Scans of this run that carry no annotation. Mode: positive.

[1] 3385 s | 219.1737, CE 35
MAJOR [above 40% of base peak]: [203.139]

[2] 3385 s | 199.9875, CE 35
MAJOR [above 40% of base peak]: [158.850]

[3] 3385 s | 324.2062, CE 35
MINOR [below 10%]: [307.303 212.120]
MAJOR [above 40% of base peak]: [269.176 268.166]

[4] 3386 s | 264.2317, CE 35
MAJOR [above 40% of base peak]: [219.181]

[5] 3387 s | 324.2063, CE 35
MAJOR [above 40% of base peak]: [268.154]

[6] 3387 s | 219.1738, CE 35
MAJOR [above 40% of base peak]: [203.107]

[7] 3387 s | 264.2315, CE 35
MAJOR [above 40% of base peak]: [219.176]

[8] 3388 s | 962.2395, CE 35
MODERATE [10-40%]: [951.844 948.460 934.589 904.318 903.337 828.558 374.985]
MAJOR [above 40% of base peak]: [943.214 942.007 898.017 875.657 845.890]

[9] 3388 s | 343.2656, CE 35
MINOR [below 10%]: [315.346 307.267]
MODERATE [10-40%]: [314.363]
MAJOR [above 40% of base peak]: [325.274]

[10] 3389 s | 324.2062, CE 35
MAJOR [above 40% of base peak]: [268.164]

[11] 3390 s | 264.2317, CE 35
MAJOR [above 40% of base peak]: [219.258]

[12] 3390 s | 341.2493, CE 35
MINOR [below 10%]: [305.300 247.295]
MODERATE [10-40%]: [322.712]
MAJOR [above 40% of base peak]: [323.358]

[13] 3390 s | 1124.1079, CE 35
MODERATE [10-40%]: [1105.574 1099.291 667.029 342.128]
MAJOR [above 40% of base peak]: [1061.823 992.005 991.066 870.433 778.964]

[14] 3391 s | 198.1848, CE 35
MINOR [below 10%]: [181.102 124.026 110.048 109.021 104.990 95.942 85.098 83.990]
MODERATE [10-40%]: [180.087 157.018 139.088 135.043 128.105 125.028 114.134 111.055 107.077 99.983 93.048 86.041 79.041 72.021 70.973 69.079 67.070]
MAJOR [above 40% of base peak]: [121.111 97.013 95.020 83.008 80.999]

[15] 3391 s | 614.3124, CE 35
MINOR [below 10%]: [597.565 594.996 578.603 571.753 533.365 518.029 461.654 382.293 359.229]
MODERATE [10-40%]: [605.652 602.035 595.640 593.749 577.398 575.049 568.115 567.272 566.319 554.351 469.079 467.293 455.834 433.399 428.926 358.146 324.897]
MAJOR [above 40% of base peak]: [596.602 570.752]

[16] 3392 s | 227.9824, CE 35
MINOR [below 10%]: [210.247]
MAJOR [above 40% of base peak]: [186.938]

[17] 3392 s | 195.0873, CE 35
MINOR [below 10%]: [154.014 151.099 135.120 133.034 88.874]
MODERATE [10-40%]: [177.042]
MAJOR [above 40% of base peak]: [137.937]

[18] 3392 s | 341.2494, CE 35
MINOR [below 10%]: [299.982 135.053]
MAJOR [above 40% of base peak]: [323.263]

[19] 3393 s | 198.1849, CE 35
MINOR [below 10%]: [142.021 135.067 124.151 122.999 110.066 108.984 99.120 95.996 85.087]
MODERATE [10-40%]: [181.210 180.101 163.074 156.996 139.075 128.154 125.082 114.013 111.034 99.986 85.988 79.046 72.079 71.063 69.043 66.985]
MAJOR [above 40% of base peak]: [121.120 107.050 96.954 95.000 93.014 83.032 81.060]

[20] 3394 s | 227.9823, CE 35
MINOR [below 10%]: [210.103]
MAJOR [above 40% of base peak]: [186.859]

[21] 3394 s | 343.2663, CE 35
MINOR [below 10%]: [307.290]
MODERATE [10-40%]: [314.347]
MAJOR [above 40% of base peak]: [325.291]

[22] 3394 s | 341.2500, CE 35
MINOR [below 10%]: [300.006]
MAJOR [above 40% of base peak]: [323.266]

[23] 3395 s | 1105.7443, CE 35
MODERATE [10-40%]: [1076.813 1061.674 1059.473 1033.917 893.071]
MAJOR [above 40% of base peak]: [1069.363 919.922]

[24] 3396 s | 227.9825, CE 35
MAJOR [above 40% of base peak]: [186.868]

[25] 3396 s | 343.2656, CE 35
MINOR [below 10%]: [315.301 307.272]
MAJOR [above 40% of base peak]: [325.389]

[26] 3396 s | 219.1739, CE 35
MAJOR [above 40% of base peak]: [204.140 203.155]

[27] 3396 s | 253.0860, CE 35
MINOR [below 10%]: [240.942 224.152 223.163 212.035 208.982 207.066 199.198 197.238 193.821 193.093 191.092 173.068 171.204 167.060 154.977 151.983 138.920 137.127 135.051 132.976 127.118 123.017 109.096 97.021]
MODERATE [10-40%]: [238.121 232.147 224.983 217.134 195.125 189.215 175.091 156.888 153.196 151.011 129.022]
MAJOR [above 40% of base peak]: [234.980]

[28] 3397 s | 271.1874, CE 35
MINOR [below 10%]: [239.166 235.242 229.976 174.963 133.020 121.079]
MODERATE [10-40%]: [229.200]
MAJOR [above 40% of base peak]: [253.158]

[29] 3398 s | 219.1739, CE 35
MAJOR [above 40% of base peak]: [204.130 203.144]

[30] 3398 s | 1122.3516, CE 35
MINOR [below 10%]: [1095.246 891.050 879.199 858.261 790.073 677.868 645.940 634.303]
MODERATE [10-40%]: [991.309 878.116 778.027 765.925]
MAJOR [above 40% of base peak]: [990.054 890.101]

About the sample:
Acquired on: LTQ-FT (Thermo Fisher Scientific)
This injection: a blank or control run
Data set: LC-MS analysis of parsley
